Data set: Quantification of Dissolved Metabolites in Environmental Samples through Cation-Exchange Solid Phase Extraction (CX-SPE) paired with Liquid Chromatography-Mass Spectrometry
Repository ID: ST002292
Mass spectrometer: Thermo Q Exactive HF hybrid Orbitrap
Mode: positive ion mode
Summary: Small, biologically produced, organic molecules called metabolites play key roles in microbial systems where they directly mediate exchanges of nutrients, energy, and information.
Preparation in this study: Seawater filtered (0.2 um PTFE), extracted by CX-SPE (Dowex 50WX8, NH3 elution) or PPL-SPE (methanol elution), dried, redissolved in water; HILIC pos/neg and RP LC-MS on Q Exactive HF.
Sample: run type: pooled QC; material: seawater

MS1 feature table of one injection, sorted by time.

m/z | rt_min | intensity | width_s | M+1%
421.174 | 7.50 | 2.4e4 | 11 | -
225.123 | 7.50 | 1.4e4 | 4 | -
193.095 | 7.51 | 9.4e4 | 142 | -
166.975 | 7.51 | 8.0e4 | 91 | -
152.071 | 7.51 | 3.3e4 | 36 | -
198.186 | 7.51 | 2.7e4 | 16 | -
427.155 | 7.51 | 2.4e4 | 18 | -
220.133 | 7.51 | 2.4e4 | 103 | -
551.210 | 7.51 | 2.2e4 | 11 | -
406.057 | 7.51 | 1.7e4 | 7 | -
120.081 | 7.53 | 2.2e4 | 8 | -
590.064 | 7.53 | 2.1e4 | 8 | -
314.042 | 7.53 | 2.0e4 | 7 | -
111.044 | 7.54 | 3.4e4 | 23 | -
150.965 | 7.54 | 3.3e4 | 15 | -
714.212 | 7.54 | 2.6e4 | 12 | -
132.056 | 7.54 | 2.5e4 | 16 | -
658.251 | 7.54 | 2.0e4 | 11 | -
250.941 | 7.54 | 2.0e4 | 7 | -
115.948 | 7.56 | 7.3e4 | 16 | -
128.071 | 7.56 | 5.6e4 | 29 | -
550.709 | 7.56 | 4.9e4 | 73 | -
136.994 | 7.56 | 3.5e4 | 20 | -
227.616 | 7.56 | 2.9e4 | 27 | -
430.021 | 7.56 | 2.7e4 | 57 | -
261.121 | 7.56 | 2.5e4 | 69 | -
91.042 | 7.56 | 2.4e4 | 45 | -
202.993 | 7.56 | 2.3e4 | 8 | -
477.226 | 7.56 | 2.2e4 | 15 | -
150.091 | 7.56 | 2.0e4 | 24 | -
140.071 | 7.56 | 1.8e4 | 9 | -
179.064 | 7.56 | 1.8e4 | 14 | -
421.200 | 7.57 | 9.1e4 | 124 | 32
474.145 | 7.57 | 7.3e4 | 49 | -
615.262 | 7.57 | 7.1e4 | 127 | -
140.034 | 7.57 | 6.1e4 | 15 | -
385.197 | 7.57 | 4.8e4 | 35 | -
396.169 | 7.57 | 4.0e4 | 104 | -
175.098 | 7.57 | 3.0e4 | 9 | -
195.113 | 7.57 | 2.9e4 | 198 | -
180.113 | 7.57 | 2.3e4 | 77 | -
564.259 | 7.57 | 2.2e4 | 14 | -
100.937 | 7.59 | 7.4e4 | 15 | -
252.049 | 7.59 | 6.4e4 | 87 | -
237.058 | 7.59 | 5.6e4 | 14 | -
294.118 | 7.59 | 5.6e4 | 29 | -
505.120 | 7.59 | 5.5e4 | 62 | -
504.124 | 7.59 | 4.4e4 | 73 | -
140.986 | 7.59 | 4.1e4 | 349 | -
104.969 | 7.59 | 3.9e4 | 19 | -
453.190 | 7.59 | 3.0e4 | 22 | -
90.917 | 7.59 | 2.4e4 | 13 | -
163.001 | 7.59 | 2.4e4 | 15 | -
234.185 | 7.59 | 2.3e4 | 11 | -
85.040 | 7.59 | 2.1e4 | 30 | -
143.118 | 7.59 | 1.9e4 | 10 | -
523.232 | 7.59 | 1.8e4 | 7 | -
294.033 | 7.60 | 5.7e4 | 86 | -
489.045 | 7.60 | 4.2e4 | 14 | -
349.994 | 7.60 | 2.9e4 | 14 | -
106.948 | 7.60 | 2.5e4 | 9 | -
314.018 | 7.60 | 2.4e4 | 81 | -
399.972 | 7.60 | 2.4e4 | 4 | -
278.903 | 7.60 | 2.4e4 | 9 | -
208.170 | 7.60 | 2.1e4 | 20 | -
165.988 | 7.62 | 7.3e4 | 16 | -
214.126 | 7.62 | 5.7e4 | 153 | -
127.050 | 7.62 | 4.2e4 | 22 | -
464.993 | 7.62 | 3.7e4 | 30 | -
358.162 | 7.62 | 2.5e4 | 57 | -
95.050 | 7.62 | 2.3e4 | 55 | -
298.176 | 7.62 | 2.0e4 | 27 | -
224.128 | 7.62 | 2.0e4 | 8 | -
108.081 | 7.62 | 1.8e4 | 17 | -
180.381 | 7.63 | 4.1e4 | 16 | -
579.688 | 7.63 | 3.8e4 | 18 | 60
181.645 | 7.63 | 3.5e4 | 16 | -
206.128 | 7.63 | 3.2e4 | 20 | -
474.646 | 7.63 | 3.1e4 | 21 | -
382.201 | 7.63 | 2.8e4 | 61 | -
273.147 | 7.63 | 2.6e4 | 47 | -
185.128 | 7.63 | 2.4e4 | 10 | -
135.011 | 7.63 | 2.2e4 | 11 | -
425.178 | 7.65 | 4.5e4 | 129 | -
391.190 | 7.65 | 3.2e4 | 40 | -
407.050 | 7.65 | 2.9e4 | 160 | -
134.118 | 7.65 | 2.2e4 | 27 | -
101.108 | 7.65 | 1.8e4 | 9 | -
103.956 | 7.65 | 1.7e4 | 10 | -
276.108 | 7.67 | 6.6e4 | 35 | -
139.988 | 7.67 | 3.3e4 | 99 | -
340.619 | 7.67 | 2.9e4 | 16 | -
109.102 | 7.67 | 2.9e4 | 28 | -
82.946 | 7.67 | 2.8e4 | 85 | -
616.264 | 7.67 | 2.3e4 | 31 | -
112.040 | 7.67 | 2.2e4 | 11 | -
394.190 | 7.67 | 2.0e4 | 28 | -
401.207 | 7.67 | 1.9e4 | 10 | -
272.152 | 7.67 | 1.6e4 | 7 | -
656.253 | 7.68 | 1.0e5 | 84 | 29
